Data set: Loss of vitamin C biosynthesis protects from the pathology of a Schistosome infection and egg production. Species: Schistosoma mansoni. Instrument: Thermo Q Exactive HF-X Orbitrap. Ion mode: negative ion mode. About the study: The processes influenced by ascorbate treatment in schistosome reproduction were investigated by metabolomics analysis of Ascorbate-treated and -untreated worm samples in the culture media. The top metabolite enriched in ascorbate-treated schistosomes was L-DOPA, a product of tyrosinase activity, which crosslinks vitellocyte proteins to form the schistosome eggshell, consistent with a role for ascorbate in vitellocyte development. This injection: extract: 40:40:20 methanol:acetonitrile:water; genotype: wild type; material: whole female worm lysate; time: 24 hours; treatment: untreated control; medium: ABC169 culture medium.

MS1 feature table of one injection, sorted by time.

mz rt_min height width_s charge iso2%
106.041 3.45 9.4e5 8 - -
557.310 3.47 3.6e5 6 - -
181.009 3.47 1.2e5 13 - -
168.989 3.49 3.0e6 7 - -
121.055 3.49 1.3e5 21 - -
255.310 3.49 1.3e5 9 - -
87.046 3.55 3.8e5 7 - -
148.906 3.55 2.7e5 7 - -
85.004 3.57 4.5e5 32 - -
121.005 3.57 1.9e5 21 - -
155.874 3.57 1.3e5 15 - -
170.833 3.57 1.3e5 26 - -
159.103 3.57 1.2e5 17 - -
129.030 3.57 1.0e5 18 - -
156.991 3.59 1.8e6 18 - -
413.338 3.59 1.3e5 9 - -
224.166 3.61 4.1e5 18 1 -
840.577 3.61 2.2e5 11 - -
126.953 3.61 1.7e5 14 - -
93.035 3.61 1.5e5 20 - -
105.019 3.61 1.1e5 41 - -
83.025 3.62 6.3e5 5 - -
158.871 3.62 4.3e5 34 - -
615.315 3.62 2.0e5 11 1 -
279.233 3.62 1.7e5 14 - -
127.004 3.62 1.1e5 10 - -
169.834 3.64 1.4e5 17 - -
192.067 3.68 6.3e5 71 1 -
125.900 3.68 4.3e5 20 - -
167.837 3.68 1.6e5 30 - -
223.028 3.68 1.2e5 38 - -
176.093 3.70 2.7e6 23 - -
156.991 3.70 2.3e6 14 - -
121.005 3.70 1.3e5 10 - -
220.065 3.70 1.1e5 11 - -
255.159 3.70 1.1e5 6 - -
168.989 3.74 3.1e6 6 - -
133.992 3.74 2.8e6 3 - -
73.029 3.78 1.3e6 26 - -
106.041 3.80 1.1e6 6 1 -
